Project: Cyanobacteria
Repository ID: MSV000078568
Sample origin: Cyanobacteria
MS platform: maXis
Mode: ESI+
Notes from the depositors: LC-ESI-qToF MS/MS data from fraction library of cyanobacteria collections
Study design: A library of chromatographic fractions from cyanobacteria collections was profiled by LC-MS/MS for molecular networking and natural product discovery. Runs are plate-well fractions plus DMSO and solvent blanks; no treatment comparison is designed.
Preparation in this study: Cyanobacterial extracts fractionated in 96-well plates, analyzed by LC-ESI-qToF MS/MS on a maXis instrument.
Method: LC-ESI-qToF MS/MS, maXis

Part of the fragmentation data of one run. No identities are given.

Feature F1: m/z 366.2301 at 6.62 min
n	Peak m/z	Rel. Int.
1	93.069	58
2	110.990	60
3	128.958	47
4	157.009	49
5	159.000	61
6	203.185	59
7	222.056	57
8	227.128	51
9	228.997	45
10	273.155	56
11	277.947	51
12	284.098	46
13	286.305	100
14	286.344	58
15	325.213	55
16	333.198	56
17	351.237	55
18	363.249	60

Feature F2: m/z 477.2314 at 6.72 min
n	Peak m/z	Rel. Int.
1	185.085	27
2	210.957	28
3	211.043	30
4	259.026	32
5	303.012	28
6	321.032	27
7	326.178	43
8	331.181	25
9	338.064	26
10	384.280	51
11	436.161	32
12	438.195	25
13	441.266	46
14	448.717	30
15	457.195	28
16	457.307	29
17	472.228	26
18	475.317	100

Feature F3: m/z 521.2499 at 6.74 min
n	Peak m/z	Rel. Int.
1	127.033	89
2	171.058	66
3	199.005	57
4	199.157	57
5	200.100	100
6	215.090	57
7	221.226	60
8	227.200	55
9	233.126	65
10	295.215	60
11	384.140	65
12	413.124	58
13	421.154	64
14	421.220	65
15	431.210	58
16	493.897	73
17	519.293	65
18	519.359	69

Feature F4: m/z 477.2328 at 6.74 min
n	Peak m/z	Rel. Int.
1	173.081	77
2	183.034	62
3	186.080	74
4	231.134	62
5	240.241	100
6	259.921	67
7	273.052	70
8	288.038	68
9	308.171	75
10	313.278	71
11	329.178	84
12	379.168	64
13	382.298	75
14	384.686	83
15	438.204	85
16	440.160	83
17	451.191	71
18	475.310	72

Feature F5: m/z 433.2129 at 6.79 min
n	Peak m/z	Rel. Int.
1	157.059	81
2	172.059	72
3	239.229	74
4	253.187	78
5	265.095	78
6	287.134	91
7	293.089	90
8	300.134	71
9	311.281	67
10	314.272	78
11	333.176	93
12	351.285	78
13	357.176	91
14	365.136	79
15	396.709	72
16	430.256	74
17	430.289	72
18	431.214	100

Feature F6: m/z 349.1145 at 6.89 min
n	Peak m/z	Rel. Int.
1	137.092	70
2	140.961	62
3	151.089	66
4	160.131	69
5	191.909	72
6	202.139	64
7	215.105	67
8	219.048	59
9	242.859	66
10	263.197	59
11	270.309	57
12	271.319	66
13	275.151	64
14	303.224	72
15	309.203	100
16	320.169	67
17	329.187	87
18	347.253	69

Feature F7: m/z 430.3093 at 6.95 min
n	Peak m/z	Rel. Int.
1	87.934	41
2	90.973	38
3	138.981	44
4	141.051	39
5	166.121	44
6	173.096	54
7	185.128	52
8	226.949	50
9	246.029	40
10	257.236	47
11	271.151	69
12	311.290	100
13	313.272	46
14	314.282	38
15	350.900	39
16	376.109	44
17	378.653	44
18	401.901	44

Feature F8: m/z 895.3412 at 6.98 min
n	Peak m/z	Rel. Int.
1	137.132	21
2	297.036	19
3	313.273	23
4	314.279	27
5	339.148	21
6	467.059	19
7	497.302	29
8	498.310	27
9	537.257	21
10	612.377	24
11	613.349	21
12	665.377	27
13	740.432	21
14	751.377	19
15	803.448	24
16	849.458	27
17	891.485	22
18	893.486	100

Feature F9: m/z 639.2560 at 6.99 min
n	Peak m/z	Rel. Int.
1	95.082	77
2	117.075	91
3	151.080	100
4	155.177	77
5	166.057	91
6	242.196	97
7	268.094	81
8	309.204	89
9	313.271	77
10	349.185	98
11	351.169	86
12	356.015	86
13	375.184	77
14	380.180	86
15	383.150	79
16	395.019	77
17	443.318	79
18	465.113	84

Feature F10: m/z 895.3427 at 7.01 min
n	Peak m/z	Rel. Int.
1	173.073	19
2	233.153	22
3	241.070	19
4	409.154	19
5	497.302	35
6	500.277	21
7	500.344	20
8	559.282	19
9	569.325	28
10	613.355	40
11	614.351	28
12	639.379	35
13	665.397	22
14	733.809	25
15	779.795	19
16	804.458	27
17	849.466	30
18	893.479	100

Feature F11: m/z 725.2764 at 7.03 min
n	Peak m/z	Rel. Int.
1	131.084	35
2	137.058	34
3	165.132	46
4	179.021	37
5	191.113	42
6	226.951	40
7	311.158	47
8	313.267	51
9	426.188	36
10	497.316	71
11	498.296	49
12	543.306	46
13	628.295	37
14	681.436	100
15	682.422	82
16	700.750	39
17	719.766	37
18	723.448	36

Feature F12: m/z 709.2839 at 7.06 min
n	Peak m/z	Rel. Int.
1	127.035	33
2	139.091	30
3	168.093	41
4	219.097	47
5	226.947	48
6	243.122	30
7	281.234	30
8	283.115	100
9	283.142	32
10	285.118	32
11	291.126	30
12	293.133	30
13	313.272	62
14	314.268	46
15	369.150	59
16	497.305	43
17	594.254	37
18	707.402	30

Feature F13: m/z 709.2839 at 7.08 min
n	Peak m/z	Rel. Int.
1	183.060	24
2	237.109	35
3	270.081	25
4	283.116	30
5	313.268	81
6	315.101	34
7	331.138	25
8	369.153	25
9	379.912	26
10	453.173	44
11	497.307	100
12	498.306	31
13	508.373	32
14	569.342	32
15	573.370	24
16	706.469	30
17	707.394	31
18	707.482	31

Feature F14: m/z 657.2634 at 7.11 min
n	Peak m/z	Rel. Int.
1	230.925	26
2	241.065	31
3	301.088	100
4	302.092	40
5	311.157	45
6	313.275	55
7	329.119	57
8	333.103	31
9	373.108	34
10	374.119	26
11	387.129	27
12	479.335	79
13	480.339	36
14	497.310	43
15	611.386	53
16	623.420	26
17	639.361	30
18	655.390	42

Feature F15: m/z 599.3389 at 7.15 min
n	Peak m/z	Rel. Int.
1	123.114	30
2	125.052	30
3	129.050	32
4	167.076	31
5	280.117	37
6	313.272	100
7	343.138	45
8	349.173	34
9	362.945	35
10	437.323	56
11	437.397	37
12	446.877	31
13	465.323	31
14	581.355	37
15	582.360	36
16	596.382	63
17	597.270	41
18	597.353	35

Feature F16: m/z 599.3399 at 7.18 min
n	Peak m/z	Rel. Int.
1	127.038	20
2	151.112	22
3	181.087	30
4	190.083	20
5	220.940	21
6	250.132	20
7	263.100	25
8	269.092	28
9	313.272	100
10	343.128	30
11	371.701	29
12	429.724	23
13	437.331	46
14	440.373	22
15	523.251	23
16	531.535	22
17	595.415	20
18	597.265	28

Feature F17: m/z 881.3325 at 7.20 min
n	Peak m/z	Rel. Int.
1	195.062	22
2	287.235	17
3	313.273	23
4	314.279	19
5	329.124	33
6	349.203	23
7	397.169	19
8	458.213	20
9	503.366	18
10	556.318	17
11	580.367	17
12	657.430	22
13	659.370	21
14	661.359	19
15	665.373	19
16	877.491	98
17	878.497	63
18	879.501	100

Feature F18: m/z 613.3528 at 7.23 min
n	Peak m/z	Rel. Int.
1	135.117	41
2	167.073	33
3	213.037	34
4	267.208	39
5	313.276	32
6	317.132	34
7	325.305	35
8	373.878	48
9	403.155	35
10	403.231	39
11	539.417	32
12	543.346	44
13	544.361	100
14	545.130	34
15	570.743	40
16	574.452	37
17	611.406	37
18	613.352	34

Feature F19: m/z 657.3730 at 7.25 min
n	Peak m/z	Rel. Int.
1	133.119	60
2	142.912	68
3	223.086	59
4	226.948	63
5	227.050	60
6	269.974	90
7	303.109	74
8	313.267	100
9	327.358	64
10	384.905	74
11	402.221	63
12	403.223	75
13	413.193	62
14	501.154	60
15	503.218	62
16	577.231	64
17	635.231	70
18	655.265	86

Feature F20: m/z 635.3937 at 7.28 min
n	Peak m/z	Rel. Int.
1	137.129	5
2	158.960	6
3	313.268	11
4	317.209	5
5	361.383	5
6	387.391	7
7	405.410	10
8	406.409	12
9	423.414	16
10	430.935	7
11	441.429	19
12	442.430	10
13	455.368	9
14	459.437	100
15	460.438	22
16	461.442	8
17	497.303	7
18	633.434	6

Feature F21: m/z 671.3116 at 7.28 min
n	Peak m/z	Rel. Int.
1	127.037	50
2	155.043	45
3	155.082	47
4	162.930	51
5	199.072	56
6	257.045	48
7	285.141	47
8	313.271	100
9	424.902	46
10	443.226	97
11	444.224	63
12	450.810	45
13	469.282	90
14	503.334	51
15	509.381	47
16	549.295	44
17	636.359	48
18	668.394	70

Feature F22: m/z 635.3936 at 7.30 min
n	Peak m/z	Rel. Int.
1	109.102	6
2	226.952	10
3	313.266	13
4	341.303	6
5	388.401	8
6	405.411	21
7	406.410	12
8	424.412	11
9	441.426	19
10	442.429	12
11	455.373	8
12	456.348	6
13	459.436	100
14	460.441	44
15	461.447	13
16	497.301	13
17	633.417	7
18	635.385	6

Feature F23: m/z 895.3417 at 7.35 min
n	Peak m/z	Rel. Int.
1	201.026	10
2	313.266	10
3	358.158	10
4	497.308	16
5	513.258	11
6	525.250	10
7	680.410	15
8	711.372	13
9	718.250	10
10	721.427	10
11	807.433	11
12	808.438	10
13	810.433	12
14	847.481	10
15	880.324	10
16	891.482	24
17	892.472	16
18	893.498	100

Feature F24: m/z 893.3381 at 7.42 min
n	Peak m/z	Rel. Int.
1	313.269	100
2	314.279	34
3	329.121	40
4	497.306	64
5	498.320	33
6	559.281	39
7	609.352	25
8	631.312	44
9	665.384	24
10	693.387	23
11	765.416	28
12	766.424	25
13	767.400	29
14	803.577	26
15	816.995	25
16	847.453	36
17	890.532	25
18	891.482	49

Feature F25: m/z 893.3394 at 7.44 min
n	Peak m/z	Rel. Int.
1	222.115	21
2	226.953	33
3	253.158	20
4	313.268	25
5	315.105	30
6	329.120	26
7	361.165	21
8	392.095	22
9	497.301	23
10	559.285	51
11	569.330	30
12	614.374	26
13	665.391	22
14	666.388	20
15	673.410	20
16	766.417	23
17	767.393	33
18	891.478	100

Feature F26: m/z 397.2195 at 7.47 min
n	Peak m/z	Rel. Int.
1	125.129	79
2	161.097	68
3	192.185	78
4	201.006	94
5	203.178	73
6	204.983	68
7	231.076	100
8	272.881	68
9	317.217	97
10	326.667	68
11	330.924	81
12	364.041	68
13	374.152	73
14	378.335	91
15	394.224	81
16	395.164	92
17	395.175	89
18	397.220	75

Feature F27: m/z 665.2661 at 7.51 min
n	Peak m/z	Rel. Int.
1	99.087	32
2	131.091	37
3	151.075	32
4	167.071	34
5	185.039	51
6	201.077	32
7	226.955	30
8	257.265	38
9	286.993	36
10	313.270	100
11	407.249	30
12	409.148	49
13	409.190	40
14	413.179	32
15	414.124	32
16	473.731	38
17	497.303	99
18	514.805	34

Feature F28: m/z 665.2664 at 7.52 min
n	Peak m/z	Rel. Int.
1	51.014	33
2	127.033	26
3	153.068	30
4	185.042	42
5	185.980	26
6	226.954	35
7	243.084	39
8	285.240	30
9	288.920	49
10	289.185	35
11	293.211	37
12	294.944	45
13	313.272	69
14	395.292	31
15	409.147	100
16	447.282	27
17	497.310	76
18	662.397	26

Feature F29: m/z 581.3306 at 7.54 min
n	Peak m/z	Rel. Int.
1	140.019	13
2	152.024	15
3	161.026	15
4	170.994	19
5	185.137	10
6	207.130	34
7	216.132	15
8	228.140	12
9	261.151	17
10	273.152	22
11	282.159	36
12	394.282	100
13	394.784	57
14	395.284	16
15	395.787	16
16	397.294	16
17	403.285	24
18	579.349	27

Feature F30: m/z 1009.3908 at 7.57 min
n	Peak m/z	Rel. Int.
1	146.103	39
2	250.112	37
3	313.272	64
4	447.742	39
5	532.227	44
6	660.361	46
7	687.481	37
8	787.417	47
9	824.451	43
10	855.475	39
11	868.455	42
12	880.518	45
13	925.509	54
14	963.523	100
15	964.530	44
16	965.531	48
17	967.497	48
18	1007.544	55

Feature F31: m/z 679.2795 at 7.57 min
n	Peak m/z	Rel. Int.
1	95.086	52
2	97.026	49
3	203.110	55
4	226.950	52
5	239.231	52
6	248.102	60
7	277.174	51
8	282.156	56
9	351.150	50
10	358.237	48
11	423.152	77
12	425.174	48
13	496.257	48
14	497.306	100
15	519.424	53
16	585.878	50
17	677.335	49
18	677.507	63

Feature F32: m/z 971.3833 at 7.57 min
n	Peak m/z	Rel. Int.
1	121.070	34
2	160.086	44
3	207.120	35
4	233.037	30
5	237.132	54
6	279.177	41
7	313.270	100
8	355.159	32
9	357.266	31
10	369.310	32
11	397.280	32
12	549.254	41
13	627.511	35
14	647.449	43
15	683.433	33
16	715.307	37
17	717.463	34
18	809.539	43

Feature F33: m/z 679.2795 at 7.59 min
n	Peak m/z	Rel. Int.
1	157.099	23
2	158.957	26
3	159.115	28
4	217.105	23
5	271.093	31
6	297.932	23
7	351.147	26
8	369.161	28
9	423.167	41
10	430.908	23
11	463.282	28
12	475.317	25
13	495.393	28
14	497.304	100
15	498.307	26
16	597.299	27
17	676.390	24
18	677.441	42

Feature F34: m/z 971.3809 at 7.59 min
n	Peak m/z	Rel. Int.
1	175.078	37
2	185.132	39
3	273.141	49
4	279.176	39
5	313.274	100
6	315.281	37
7	326.297	37
8	333.136	36
9	509.267	37
10	520.200	37
11	546.213	36
12	557.708	38
13	572.404	40
14	595.298	63
15	613.154	37
16	644.467	44
17	771.499	36
18	967.548	49

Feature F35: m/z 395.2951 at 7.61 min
n	Peak m/z	Rel. Int.
1	105.940	46
2	109.099	48
3	117.066	47
4	131.084	70
5	133.100	52
6	145.101	75
7	146.104	59
8	147.113	72
9	149.098	46
10	159.111	100
11	176.104	50
12	201.160	46
13	209.158	44
14	225.058	53
15	228.855	47
16	255.214	44
17	338.262	44
18	393.202	83

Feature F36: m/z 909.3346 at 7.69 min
n	Peak m/z	Rel. Int.
1	226.948	58
2	243.083	52
3	301.096	60
4	313.267	77
5	315.100	76
6	409.164	55
7	489.196	53
8	489.224	58
9	533.233	57
10	551.235	69
11	575.271	86
12	615.263	71
13	697.316	95
14	711.363	100
15	725.362	62
16	752.405	76
17	864.500	55
18	875.493	84

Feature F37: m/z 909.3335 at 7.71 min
n	Peak m/z	Rel. Int.
1	243.081	60
2	301.092	45
3	313.274	73
4	315.097	61
5	317.096	37
6	489.202	42
7	493.203	48
8	587.422	40
9	615.286	41
10	633.279	55
11	670.370	55
12	711.370	100
13	712.370	45
14	743.383	38
15	751.397	66
16	863.459	60
17	907.480	58
18	907.559	53

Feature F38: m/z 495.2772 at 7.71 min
n	Peak m/z	Rel. Int.
1	158.965	29
2	165.092	29
3	166.090	24
4	211.090	26
5	226.950	37
6	239.124	55
7	313.272	58
8	348.686	30
9	359.982	28
10	427.075	27
11	450.231	29
12	460.797	32
13	468.182	31
14	475.395	24
15	477.355	100
16	478.354	24
17	479.203	23
18	487.291	26

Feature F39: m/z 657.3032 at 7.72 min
n	Peak m/z	Rel. Int.
1	121.062	6
2	122.101	4
3	123.078	6
4	129.052	5
5	137.093	6
6	147.075	4
7	165.089	17
8	239.127	35
9	240.130	5
10	257.245	4
11	313.273	39
12	314.274	9
13	367.283	7
14	477.354	100
15	478.357	40
16	479.360	11
17	495.357	8
18	496.372	10

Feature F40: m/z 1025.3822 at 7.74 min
n	Peak m/z	Rel. Int.
1	313.264	42
2	347.087	45
3	363.089	70
4	405.146	32
5	451.342	31
6	463.140	39
7	613.347	32
8	659.356	100
9	787.405	96
10	788.402	76
11	827.441	73
12	828.428	31
13	897.494	36
14	939.482	36
15	979.512	53
16	980.523	32
17	991.552	52
18	992.551	39

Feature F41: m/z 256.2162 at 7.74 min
n	Peak m/z	Rel. Int.
1	88.074	66
2	95.084	83
3	109.101	72
4	128.105	75
5	133.045	79
6	187.924	100
7	189.157	77
8	190.028	98
9	225.141	89
10	254.118	79

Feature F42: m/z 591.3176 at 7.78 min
n	Peak m/z	Rel. Int.
1	103.038	8
2	127.107	6
3	147.112	6
4	164.144	6
5	173.133	7
6	185.096	7
7	187.145	8
8	211.139	6
9	229.157	7
10	317.156	8
11	411.359	100
12	412.362	31
13	413.371	6
14	414.372	7
15	429.373	18
16	521.767	6
17	589.371	6
18	589.408	6

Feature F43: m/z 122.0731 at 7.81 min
n	Peak m/z	Rel. Int.
1	92.045	29
2	103.950	21
3	104.007	21
4	105.069	25
5	106.065	48
6	107.071	100
7	113.961	24
8	120.010	26
9	120.082	28

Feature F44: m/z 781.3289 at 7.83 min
n	Peak m/z	Rel. Int.
1	95.082	43
2	173.052	42
3	226.949	57
4	262.948	42
5	289.218	38
6	313.276	85
7	329.020	36
8	335.181	43
9	355.272	36
10	356.905	36
11	509.867	46
12	530.778	43
13	553.260	83
14	563.402	36
15	668.730	36
16	723.973	40
17	777.430	47
18	779.454	100

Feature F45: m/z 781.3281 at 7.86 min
n	Peak m/z	Rel. Int.
1	197.135	27
2	277.180	32
3	285.238	32
4	312.159	29
5	313.266	100
6	358.173	33
7	412.676	29
8	469.278	49
9	485.295	27
10	496.586	27
11	535.289	30
12	553.267	37
13	554.257	34
14	555.254	29
15	758.178	27
16	777.436	53
17	778.440	60
18	779.459	58

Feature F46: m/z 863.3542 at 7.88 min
n	Peak m/z	Rel. Int.
1	156.056	18
2	165.120	20
3	226.950	27
4	297.198	18
5	301.089	18
6	313.268	18
7	377.261	19
8	497.307	23
9	570.319	19
10	791.973	18
11	817.472	55
12	818.464	23
13	846.504	24
14	847.534	22
15	859.490	20
16	859.512	20
17	860.482	36
18	861.496	100

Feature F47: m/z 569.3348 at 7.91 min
n	Peak m/z	Rel. Int.
1	70.070	42
2	149.091	36
3	188.900	38
4	199.025	32
5	243.092	57
6	281.091	34
7	298.671	38
8	313.270	100
9	343.184	34
10	362.925	33
11	372.219	32
12	391.724	48
13	445.285	38
14	481.253	38
15	483.180	36
16	515.424	34
17	519.271	33
18	537.478	38

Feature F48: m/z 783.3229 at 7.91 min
n	Peak m/z	Rel. Int.
1	185.099	31
2	217.158	34
3	241.064	30
4	242.930	30
5	288.917	30
6	293.048	33
7	315.112	34
8	335.177	35
9	351.192	35
10	430.166	30
11	489.248	100
12	490.248	33
13	522.241	31
14	535.296	31
15	536.291	44
16	575.207	31
17	614.309	30
18	696.847	33

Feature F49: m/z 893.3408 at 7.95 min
n	Peak m/z	Rel. Int.
1	185.045	39
2	301.084	36
3	313.272	78
4	315.100	42
5	373.237	33
6	430.906	45
7	440.160	45
8	497.310	100
9	505.341	36
10	543.291	49
11	550.295	33
12	637.404	33
13	671.338	36
14	676.466	38
15	679.392	39
16	687.329	48
17	807.433	52
18	891.481	39

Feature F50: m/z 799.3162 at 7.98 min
n	Peak m/z	Rel. Int.
1	161.099	33
2	161.132	32
3	301.088	100
4	313.279	31
5	340.215	33
6	385.173	37
7	413.136	32
8	413.193	48
9	439.868	31
10	479.197	46
11	480.332	42
12	489.243	99
13	510.250	32
14	633.358	64
15	636.329	32
16	647.339	40
17	661.361	47
18	713.381	51

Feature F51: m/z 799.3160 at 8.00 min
n	Peak m/z	Rel. Int.
1	181.044	47
2	243.082	46
3	301.088	65
4	355.129	41
5	373.110	54
6	489.243	54
7	519.221	37
8	548.255	60
9	618.327	46
10	619.333	36
11	632.344	60
12	671.374	53
13	672.378	100
14	704.368	42
15	714.388	41
16	753.408	46
17	781.436	62
18	782.456	53

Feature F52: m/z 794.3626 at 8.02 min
n	Peak m/z	Rel. Int.
1	147.117	32
2	165.094	33
3	305.214	52
4	313.270	56
5	489.242	100
6	490.145	34
7	493.201	39
8	505.244	32
9	533.274	50
10	561.262	44
11	581.414	48
12	582.427	39
13	617.322	40
14	671.386	34
15	673.374	45
16	689.386	43
17	729.427	37
18	753.418	36

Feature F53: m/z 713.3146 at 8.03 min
n	Peak m/z	Rel. Int.
1	151.148	27
2	200.174	33
3	218.141	31
4	226.948	68
5	295.152	27
6	313.276	44
7	392.247	28
8	442.262	29
9	457.205	100
10	497.317	35
11	533.393	27
12	537.399	31
13	548.410	30
14	617.399	29
15	656.820	38
16	670.217	30
17	689.710	33
18	711.442	50

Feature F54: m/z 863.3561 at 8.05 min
n	Peak m/z	Rel. Int.
1	313.267	17
2	359.247	16
3	497.300	19
4	498.302	23
5	529.245	19
6	567.245	16
7	624.435	19
8	737.389	18
9	800.467	18
10	801.499	18
11	817.474	32
12	818.480	18
13	821.423	26
14	846.507	21
15	859.471	22
16	859.547	24
17	860.483	20
18	861.486	100

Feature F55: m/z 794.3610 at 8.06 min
n	Peak m/z	Rel. Int.
1	91.055	18
2	143.083	28
3	165.132	19
4	191.053	18
5	306.211	26
6	314.277	33
7	349.232	24
8	415.161	18
9	441.208	21
10	489.247	52
11	580.467	18
12	581.428	38
13	603.317	22
14	673.350	100
15	713.385	28
16	753.417	38
17	781.426	23
18	791.540	18

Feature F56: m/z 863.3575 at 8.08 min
n	Peak m/z	Rel. Int.
1	313.273	19
2	351.251	20
3	369.144	18
4	497.305	19
5	498.313	26
6	567.238	23
7	569.324	18
8	665.386	29
9	666.385	18
10	737.413	23
11	777.437	27
12	799.447	28
13	801.528	17
14	817.466	59
15	818.476	24
16	859.504	26
17	859.548	19
18	861.494	100

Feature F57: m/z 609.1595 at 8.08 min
n	Peak m/z	Rel. Int.
1	349.155	45
2	421.228	43
3	447.189	38
4	476.212	38
5	486.227	100
6	489.244	61
7	503.241	47
8	504.243	53
9	505.215	41
10	515.242	38
11	531.235	48
12	549.242	39
13	550.257	70
14	551.262	49
15	559.229	41
16	563.265	38
17	578.256	40
18	591.256	65

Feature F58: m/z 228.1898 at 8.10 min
n	Peak m/z	Rel. Int.
1	135.112	48
2	143.958	42
3	143.999	55
4	145.930	58
5	163.935	40
6	186.952	100
7	204.963	48
8	210.227	37

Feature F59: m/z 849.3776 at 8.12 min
n	Peak m/z	Rel. Int.
1	145.104	9
2	185.134	9
3	213.109	11
4	226.944	9
5	303.876	9
6	313.270	16
7	342.272	9
8	441.280	9
9	497.310	25
10	499.309	12
11	592.408	9
12	648.499	12
13	671.416	10
14	673.434	17
15	825.223	9
16	845.507	26
17	846.507	14
18	847.516	100

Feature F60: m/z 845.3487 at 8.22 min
n	Peak m/z	Rel. Int.
1	127.042	21
2	187.105	15
3	191.105	19
4	229.136	17
5	239.242	17
6	243.089	18
7	253.048	16
8	313.268	47
9	412.321	19
10	436.229	16
11	491.249	17
12	497.306	100
13	498.302	25
14	521.218	16
15	614.344	16
16	627.483	16
17	685.461	23
18	843.486	46

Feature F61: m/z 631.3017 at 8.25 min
n	Peak m/z	Rel. Int.
1	123.117	43
2	145.095	35
3	153.080	35
4	203.052	100
5	226.947	52
6	231.046	37
7	299.151	39
8	300.148	35
9	328.201	41
10	373.178	33
11	373.248	38
12	411.367	37
13	467.372	57
14	468.375	37
15	507.383	37
16	546.330	39
17	613.404	87
18	629.223	39

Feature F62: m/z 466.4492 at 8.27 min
n	Peak m/z	Rel. Int.
1	185.099	47
2	187.077	47
3	191.174	41
4	193.127	50
5	242.280	75
6	281.138	53
7	293.049	45
8	301.156	44
9	313.265	47
10	315.272	40
11	320.202	42
12	356.166	43
13	365.273	52
14	385.191	74
15	444.233	46
16	446.727	43
17	463.299	100
18	463.772	51

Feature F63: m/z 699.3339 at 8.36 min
n	Peak m/z	Rel. Int.
1	152.116	52
2	158.965	81
3	189.127	78
4	205.058	54
5	226.113	46
6	241.058	46
7	259.189	73
8	265.955	49
9	288.919	61
10	313.272	100
11	399.222	46
12	427.179	52
13	443.224	95
14	444.231	49
15	515.325	46
16	519.402	88
17	697.346	62
18	697.436	49

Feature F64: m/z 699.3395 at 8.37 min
n	Peak m/z	Rel. Int.
1	149.132	13
2	189.123	20
3	219.101	12
4	313.272	47
5	360.258	13
6	424.894	17
7	443.224	100
8	444.217	26
9	497.305	26
10	503.210	12
11	504.375	16
12	519.402	35
13	520.407	13
14	521.413	15
15	553.722	13
16	603.350	12
17	658.811	14
18	697.416	16

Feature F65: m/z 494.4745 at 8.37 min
n	Peak m/z	Rel. Int.
1	101.064	61
2	200.000	47
3	207.063	70
4	220.932	43
5	241.181	72
6	242.283	63
7	270.314	43
8	288.931	100
9	330.176	52
10	345.850	47
11	364.949	45
12	409.140	51
13	415.027	45
14	420.236	70
15	463.801	59
16	491.267	67
17	492.284	54
18	492.554	53

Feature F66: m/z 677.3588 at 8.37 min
n	Peak m/z	Rel. Int.
1	123.119	8
2	149.127	17
3	167.141	11
4	183.109	7
5	226.947	12
6	259.188	100
7	260.195	25
8	313.269	86
9	314.277	27
10	324.251	7
11	331.279	9
12	332.281	9
13	497.418	94
14	498.425	40
15	499.424	8
16	515.431	24
17	659.449	9
18	677.353	11

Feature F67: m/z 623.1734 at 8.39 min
n	Peak m/z	Rel. Int.
1	226.949	42
2	313.276	36
3	459.205	46
4	460.221	47
5	486.207	42
6	487.204	44
7	504.251	41
8	515.244	47
9	517.224	39
10	531.238	100
11	532.237	49
12	533.253	42
13	550.255	59
14	551.264	40
15	552.267	49
16	559.236	70
17	560.229	48
18	577.238	41

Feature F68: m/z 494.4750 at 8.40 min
n	Peak m/z	Rel. Int.
1	135.960	44
2	149.129	52
3	158.962	54
4	199.044	58
5	203.031	49
6	226.948	44
7	242.282	44
8	251.152	49
9	264.156	44
10	329.091	56
11	357.216	48
12	358.212	77
13	410.140	51
14	451.376	59
15	491.303	100
16	491.348	46
17	492.227	52
18	492.587	37

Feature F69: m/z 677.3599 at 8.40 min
n	Peak m/z	Rel. Int.
1	95.082	5
2	97.099	6
3	149.132	17
4	185.154	6
5	239.238	6
6	257.241	6
7	259.189	100
8	260.191	15
9	261.190	6
10	313.270	68
11	314.275	14
12	331.286	14
13	332.282	8
14	497.417	61
15	498.419	36
16	499.425	5
17	515.425	11
18	516.433	5

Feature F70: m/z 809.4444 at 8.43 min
n	Peak m/z	Rel. Int.
1	158.963	63
2	185.039	59
3	262.996	92
4	285.259	72
5	286.261	74
6	291.707	64
7	299.163	64
8	303.189	61
9	321.123	67
10	341.284	72
11	391.101	64
12	391.203	63
13	475.326	72
14	517.284	72
15	553.254	72
16	625.454	100
17	732.972	71
18	771.487	88

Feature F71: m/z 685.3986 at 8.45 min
n	Peak m/z	Rel. Int.
1	152.873	31
2	163.116	36
3	164.114	31
4	173.095	54
5	191.102	47
6	220.136	36
7	261.142	31
8	265.141	45
9	283.153	46
10	313.271	79
11	363.263	39
12	481.223	37
13	503.372	80
14	506.411	34
15	519.393	38
16	616.410	34
17	683.362	33
18	683.431	100

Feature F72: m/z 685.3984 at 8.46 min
n	Peak m/z	Rel. Int.
1	163.101	12
2	215.085	12
3	226.946	13
4	265.142	19
5	313.272	62
6	314.279	11
7	503.291	11
8	503.373	100
9	504.369	39
10	505.345	13
11	506.378	17
12	509.450	25
13	521.376	13
14	603.434	13
15	621.406	12
16	683.427	77
17	683.520	12
18	685.407	21

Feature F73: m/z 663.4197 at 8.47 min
n	Peak m/z	Rel. Int.
1	105.076	7
2	154.170	7
3	165.162	10
4	235.135	7
5	313.272	24
6	415.430	12
7	416.431	8
8	425.445	10
9	433.439	20
10	434.443	17
11	449.452	7
12	451.453	17
13	452.449	10
14	469.461	35
15	487.471	100
16	488.473	48
17	489.472	11
18	525.306	7

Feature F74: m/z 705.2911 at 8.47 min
n	Peak m/z	Rel. Int.
1	111.068	33
2	142.090	26
3	176.078	27
4	221.111	31
5	226.946	45
6	231.097	31
7	313.264	41
8	315.278	26
9	339.259	27
10	430.915	43
11	449.174	26
12	450.182	34
13	475.337	27
14	497.311	100
15	498.300	34
16	566.891	27
17	643.115	27
18	703.445	33
